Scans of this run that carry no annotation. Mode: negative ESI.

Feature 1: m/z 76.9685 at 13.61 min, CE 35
strong (>30%): 76.9684
weak (<5%): 58.9704 59.9658

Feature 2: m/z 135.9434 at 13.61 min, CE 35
strong (>30%): 109.9404 135.9434

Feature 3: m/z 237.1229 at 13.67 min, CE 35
strong (>30%): 237.1232
medium (5-30%): 193.1332
weak (<5%): 70.8982 75.0713 158.8915

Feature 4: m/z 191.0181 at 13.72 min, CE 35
strong (>30%): 85.0278 87.0071 111.0070
medium (5-30%): 191.0178
weak (<5%): 129.0177 164.9379 168.9596

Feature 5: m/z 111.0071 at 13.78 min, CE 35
strong (>30%): 68.9941
medium (5-30%): 62.1264 77.6586 85.0277 90.5192 92.5643 105.2526

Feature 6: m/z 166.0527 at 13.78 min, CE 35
strong (>30%): 79.9557 166.0527
weak (<5%): 80.9635

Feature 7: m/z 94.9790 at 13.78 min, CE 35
strong (>30%): 76.9685 94.9790

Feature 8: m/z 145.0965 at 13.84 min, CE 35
strong (>30%): 145.0965
medium (5-30%): 83.0485 100.9242 101.0590
weak (<5%): 56.9942 127.0494

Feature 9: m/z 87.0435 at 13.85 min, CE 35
strong (>30%): 87.0435
weak (<5%): 56.4290 57.3106 57.7891

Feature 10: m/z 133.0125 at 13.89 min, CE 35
strong (>30%): 71.0123 115.0020 133.0126
medium (5-30%): 72.9916 89.0224
weak (<5%): 87.0067 115.9193

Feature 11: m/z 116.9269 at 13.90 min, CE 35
strong (>30%): 116.9269
medium (5-30%): 99.9242
weak (<5%): 73.0278 90.9695

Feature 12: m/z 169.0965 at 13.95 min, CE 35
strong (>30%): 169.0967
medium (5-30%): 71.0121 87.0070
weak (<5%): 82.0280 125.0954

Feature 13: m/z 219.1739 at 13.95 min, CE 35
strong (>30%): 219.1740
weak (<5%): 63.9424 177.8666 200.8997

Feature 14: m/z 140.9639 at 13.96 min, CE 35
strong (>30%): 74.9922
weak (<5%): 122.9660 140.9644

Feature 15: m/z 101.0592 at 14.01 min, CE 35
strong (>30%): 101.0592
medium (5-30%): 56.9942 74.9923
weak (<5%): 60.9914 71.0124 73.0280 89.8992

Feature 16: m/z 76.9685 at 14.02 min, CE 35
strong (>30%): 76.9684
weak (<5%): 58.9703 59.9658

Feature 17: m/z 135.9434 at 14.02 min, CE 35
strong (>30%): 109.9404 135.9434
weak (<5%): 91.9299

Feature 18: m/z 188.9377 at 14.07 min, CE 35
strong (>30%): 56.9943 114.9632 188.9376
medium (5-30%): 59.9836 82.9734 99.0408 148.9603
weak (<5%): 96.0896 124.0323 140.8593 145.1478

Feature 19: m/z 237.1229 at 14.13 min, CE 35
strong (>30%): 237.1231
medium (5-30%): 193.1328
weak (<5%): 60.0485 65.9373 114.8655

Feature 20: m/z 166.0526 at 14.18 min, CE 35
strong (>30%): 79.9557 166.0527
weak (<5%): 80.9635

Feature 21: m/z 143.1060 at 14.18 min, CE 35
strong (>30%): 76.9897 143.1060
medium (5-30%): 99.0434
weak (<5%): 50.0550 55.0460

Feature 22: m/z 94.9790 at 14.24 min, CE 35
strong (>30%): 76.9684 94.9790

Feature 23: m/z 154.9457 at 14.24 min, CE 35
strong (>30%): 154.9456
weak (<5%): 132.9829 136.9469

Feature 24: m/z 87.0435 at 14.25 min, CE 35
strong (>30%): 87.0435
weak (<5%): 77.0071 84.8769

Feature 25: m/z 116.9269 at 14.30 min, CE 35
strong (>30%): 116.9268
medium (5-30%): 99.9241
weak (<5%): 73.0279 90.9695

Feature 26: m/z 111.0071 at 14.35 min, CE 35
strong (>30%): 68.9941
medium (5-30%): 66.6642 70.7406 85.0277 107.2421

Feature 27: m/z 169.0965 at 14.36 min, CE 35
strong (>30%): 169.0966
medium (5-30%): 71.0121
weak (<5%): 64.0589 125.0955 134.1185

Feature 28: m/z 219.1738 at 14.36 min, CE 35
strong (>30%): 219.1739
weak (<5%): 53.0518 53.9154 55.0100 71.0095 78.9570

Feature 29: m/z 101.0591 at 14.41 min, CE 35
strong (>30%): 74.9922 101.0592
medium (5-30%): 56.9942
weak (<5%): 50.0480 53.9162 57.0331 60.9916 71.0122 73.0277 77.0801 97.9606

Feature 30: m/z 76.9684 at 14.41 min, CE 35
strong (>30%): 76.9684
weak (<5%): 58.9704 59.9657

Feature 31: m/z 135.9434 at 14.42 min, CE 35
strong (>30%): 109.9403 135.9433

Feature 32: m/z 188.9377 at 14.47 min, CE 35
strong (>30%): 56.9943 114.9631 188.9375
medium (5-30%): 59.9836 82.9733 148.9599

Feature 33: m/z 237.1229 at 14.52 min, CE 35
strong (>30%): 237.1234
medium (5-30%): 193.1332
weak (<5%): 55.0309 108.0311

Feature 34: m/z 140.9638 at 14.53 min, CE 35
strong (>30%): 74.9922
weak (<5%): 56.9941 60.9912 117.0390 122.9656 140.9641

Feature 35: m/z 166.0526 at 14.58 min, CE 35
strong (>30%): 79.9557 166.0526
weak (<5%): 80.9635

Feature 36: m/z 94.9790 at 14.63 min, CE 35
strong (>30%): 76.9684 94.9789

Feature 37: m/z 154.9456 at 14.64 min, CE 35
strong (>30%): 154.9455
weak (<5%): 66.0085 68.0657 136.9352 136.9470

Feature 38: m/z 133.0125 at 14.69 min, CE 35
strong (>30%): 71.0122 115.0019 133.0125
medium (5-30%): 72.9913 89.0226
weak (<5%): 98.0181 115.9190

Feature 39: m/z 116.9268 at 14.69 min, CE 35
strong (>30%): 116.9268
medium (5-30%): 99.9241
weak (<5%): 73.0279 90.9697

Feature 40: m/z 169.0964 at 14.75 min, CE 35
strong (>30%): 169.0967
medium (5-30%): 71.0123
weak (<5%): 94.0340 98.1110 127.9832 164.1394

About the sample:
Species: Homo sapiens
MS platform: Thermo Q Exactive Orbitrap
Preparation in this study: Cells rinsed in ice-cold ammonium acetate, extracted with 80% methanol, dried, resuspended in water/acetonitrile; ZIC-pHILIC HILIC column, Q-Exactive, polarity switching, MS1 resolution 70,000.
Run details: treatment: IL-2 and IL-15 stimulation; time: day 3; material: primary NK cells from blood
Title: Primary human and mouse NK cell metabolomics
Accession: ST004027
